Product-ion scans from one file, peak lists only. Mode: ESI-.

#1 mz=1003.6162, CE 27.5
(455.317,100)

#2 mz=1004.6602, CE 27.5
(279.233,30); (455.317,45); (485.328,100); (504.310,37)

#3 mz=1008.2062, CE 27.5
(72.993,7); (133.030,9); (135.045,6); (161.025,13); (163.004,4); (164.012,3); (227.059,7); (239.059,6); (266.046,4); (271.049,11); (281.033,25); (282.042,4); (283.049,8); (284.057,8); (293.033,14); (294.041,5); (298.070,3); (299.045,5); (308.058,4); (310.036,4); (311.044,16); (312.053,3); (324.052,7); (326.067,5); (328.047,3); (342.062,8); (355.034,9); (360.074,8); (370.057,36); (388.068,34); (532.090,5); (550.100,25); (634.142,100); (770.155,8); (796.174,40)

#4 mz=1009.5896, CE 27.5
(453.301,55); (471.312,4); (501.323,100)

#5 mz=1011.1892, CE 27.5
(79.957,8); (96.960,100); (321.041,8); (519.094,9); (715.166,4)

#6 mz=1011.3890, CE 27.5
(132.022,5); (133.030,6); (134.038,18); (134.061,14); (135.045,4); (152.072,3); (160.017,21); (161.024,10); (175.040,19); (176.048,6); (191.072,6); (193.051,10); (235.061,6); (239.119,3); (265.098,4); (267.113,3); (277.099,6); (279.114,4); (285.126,3); (293.093,6); (295.109,4); (307.109,4); (400.166,5); (620.224,5); (638.236,5); (666.230,8); (771.289,5); (803.313,9); (842.280,23); (856.294,6); (888.325,7); (903.350,8); (947.336,59); (979.363,100); (980.363,5); (1011.386,9)

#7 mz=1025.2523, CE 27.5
(72.993,5); (108.022,5); (109.030,81); (135.045,18); (145.029,4); (147.045,4); (157.030,5); (159.045,16); (161.025,3); (173.025,8); (175.040,5); (179.035,5); (185.025,66); (186.033,11); (203.035,7); (249.056,4); (253.050,4); (267.066,4); (277.051,3); (293.046,4); (295.062,100); (313.072,8); (321.042,7); (339.052,4); (487.140,26); (493.114,35); (537.104,4)

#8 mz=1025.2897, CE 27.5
(72.993,4); (109.030,71); (135.046,12); (147.045,5); (157.030,6); (159.045,14); (173.025,9); (179.035,4); (185.025,58); (186.032,9); (203.035,5); (277.051,5); (295.061,100); (313.070,7); (321.041,4); (339.051,4); (487.179,17); (493.115,31); (537.103,6)

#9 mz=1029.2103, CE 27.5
(72.993,4); (109.030,45); (135.045,8); (145.029,4); (159.045,4); (161.025,5); (173.024,4); (179.035,3); (185.025,26); (186.032,5); (221.061,7); (237.056,4); (239.071,4); (248.048,4); (249.056,12); (251.035,7); (252.043,3); (265.051,10); (267.066,21); (277.051,16); (279.030,34); (280.037,7); (293.046,18); (295.062,30); (303.030,3); (311.056,15); (321.041,100); (339.051,29); (349.037,4); (471.072,4); (493.115,4); (509.111,5); (519.094,61); (633.105,16); (651.114,9); (831.158,23)

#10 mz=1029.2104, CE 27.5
(109.030,24); (135.045,7); (161.025,6); (179.036,4); (185.025,20); (186.033,4); (197.045,3); (221.061,3); (249.056,8); (251.035,5); (265.051,7); (267.066,6); (277.051,14); (279.030,17); (280.038,5); (293.046,14); (295.062,21); (311.055,4); (321.041,100); (339.051,33); (509.109,7); (519.094,61)

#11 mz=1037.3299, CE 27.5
(99.045,4); (263.071,4); (281.082,10); (291.067,3); (293.082,4); (308.106,3); (309.077,44); (323.093,4); (324.100,39); (339.124,100)

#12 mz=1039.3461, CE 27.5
(99.045,12); (283.098,15); (311.093,40); (326.116,39); (341.140,100)

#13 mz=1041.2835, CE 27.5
(72.993,5); (109.030,81); (135.045,13); (145.029,3); (147.046,4); (157.029,5); (159.045,14); (173.024,9); (179.035,6); (185.025,68); (186.032,10); (197.046,3); (203.035,6); (253.050,5); (277.050,5); (295.061,100); (313.072,6); (321.040,4); (493.115,40); (503.171,29); (537.105,7)

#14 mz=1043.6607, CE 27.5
(84.085,3); (91.924,3); (133.030,4); (135.045,7); (141.056,3); (158.854,4); (161.026,8); (179.035,8); (262.897,4); (339.381,4); (396.780,4); (404.331,4); (503.338,71); (539.314,100); (559.985,4); (587.707,5); (786.125,4)

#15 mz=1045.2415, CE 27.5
(72.993,3); (109.030,28); (135.045,9); (179.035,3); (185.025,26); (186.032,6); (221.061,4); (249.055,8); (251.035,6); (265.050,8); (267.066,5); (277.051,14); (279.030,16); (280.038,6); (293.046,12); (295.061,25); (305.048,4); (321.041,100); (339.051,24); (493.114,3); (503.098,10); (519.094,96); (537.105,3)

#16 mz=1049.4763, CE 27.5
(123.045,3); (133.030,32); (151.040,4); (161.025,100); (313.072,38)

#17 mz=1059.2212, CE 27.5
(109.030,43); (133.030,8); (135.045,15); (159.045,4); (161.025,23); (179.035,9); (185.025,32); (186.032,8); (221.061,5); (225.056,5); (249.056,9); (251.035,5); (252.043,4); (265.051,6); (267.066,8); (277.051,15); (279.030,19); (280.038,8); (293.046,12); (295.062,37); (321.041,54); (339.051,100); (359.077,8); (501.084,17); (503.099,6); (519.093,8); (521.109,3); (861.169,4)

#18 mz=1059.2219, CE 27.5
(109.030,35); (123.045,4); (133.030,9); (135.045,9); (159.046,4); (161.025,24); (179.035,6); (185.025,24); (186.032,6); (197.046,4); (225.056,4); (249.056,6); (267.066,5); (277.051,10); (279.030,12); (280.038,6); (293.046,6); (295.061,36); (321.041,19); (339.051,100); (359.078,12); (501.082,4); (519.094,3); (521.111,9); (699.132,6)

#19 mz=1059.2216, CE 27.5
(109.030,11); (135.045,4); (279.030,8); (321.040,5); (344.033,7); (345.041,9); (376.023,7); (437.066,5); (439.046,18); (453.062,6); (455.078,12); (473.089,7); (481.057,100); (499.068,24); (653.131,9); (663.114,4); (679.110,53); (697.120,3); (877.167,4)

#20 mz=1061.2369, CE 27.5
(109.030,30); (135.045,9); (159.045,4); (161.025,7); (185.024,28); (186.032,5); (221.061,4); (248.048,3); (249.056,10); (251.035,6); (265.051,9); (267.067,5); (277.051,13); (279.030,25); (280.038,6); (293.046,16); (295.061,28); (303.031,3); (321.041,100); (339.051,25); (493.114,5); (519.094,83); (665.130,7); (683.140,8); (863.184,22)

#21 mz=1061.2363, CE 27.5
(93.035,5); (109.030,32); (135.045,12); (159.045,3); (179.035,4); (185.025,33); (186.032,8); (193.066,3); (221.061,4); (249.056,9); (251.035,5); (265.051,9); (267.066,5); (277.051,17); (279.031,19); (279.065,4); (280.037,5); (293.046,14); (295.061,24); (305.046,11); (321.041,99); (322.044,6); (323.057,5); (339.051,27); (493.112,4); (503.099,23); (519.094,100); (520.095,4); (537.103,4)

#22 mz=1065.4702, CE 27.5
(123.045,4); (133.030,34); (151.040,5); (161.025,100); (313.072,34); (467.317,4); (503.338,75); (545.349,30)

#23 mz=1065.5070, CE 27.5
(133.030,4); (134.038,5); (135.046,4); (172.053,4); (178.027,5); (277.217,3); (283.134,14); (301.145,7); (309.150,3); (315.160,8); (327.160,7); (867.455,8); (885.466,4); (903.476,100)

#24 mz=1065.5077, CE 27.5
(134.038,4); (178.027,4); (277.218,4); (283.134,10); (301.145,4); (315.161,7); (327.161,5); (903.476,100); (904.478,4)

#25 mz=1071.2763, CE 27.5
(123.045,4); (132.022,3); (133.030,26); (134.038,6); (135.045,32); (160.017,6); (161.025,100); (175.040,8); (179.035,17); (193.051,5); (197.046,9); (323.078,4); (337.093,5); (359.077,46); (499.125,27); (517.136,4); (697.178,22)

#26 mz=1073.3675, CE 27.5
(106.066,4); (122.061,8); (134.061,14); (213.103,5); (239.120,5); (277.099,5); (278.069,3); (285.125,11); (293.092,11); (293.129,4); (294.100,3); (295.109,6); (305.093,4); (307.110,5); (337.083,8); (358.156,4); (400.166,7); (442.178,5); (486.167,4); (502.199,4); (545.181,4); (546.189,9); (547.240,3); (560.205,7); (592.231,20); (607.254,5); (639.284,14); (651.244,8); (683.273,100); (715.300,82)

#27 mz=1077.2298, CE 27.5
(109.030,27); (135.045,6); (159.045,3); (185.024,23); (186.033,5); (221.061,5); (248.049,3); (249.056,9); (251.035,5); (265.051,9); (267.066,4); (277.051,13); (279.030,17); (280.037,5); (293.046,13); (295.061,20); (321.040,93); (322.044,3); (339.051,21); (519.094,100); (520.098,5)

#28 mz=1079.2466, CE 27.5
(109.030,4); (123.045,7); (133.030,27); (135.045,23); (161.025,100); (179.035,16); (197.046,21); (295.061,3); (313.072,4); (321.040,8); (322.044,6); (359.077,79); (519.095,7); (520.097,7); (521.099,5); (719.163,4)

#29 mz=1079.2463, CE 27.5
(123.045,7); (133.030,24); (135.045,19); (161.025,100); (179.035,14); (197.046,22); (359.078,83); (520.095,3)

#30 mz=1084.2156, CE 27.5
(109.030,29); (133.030,12); (135.045,31); (161.025,23); (179.035,27); (185.024,24); (186.032,5); (221.061,4); (249.056,9); (251.035,6); (263.059,5); (265.051,8); (267.067,4); (277.051,13); (279.030,18); (280.038,6); (293.046,14); (295.061,22); (298.073,6); (307.049,8); (321.041,100); (325.060,3); (339.051,24); (519.093,69); (532.088,7); (564.115,76)
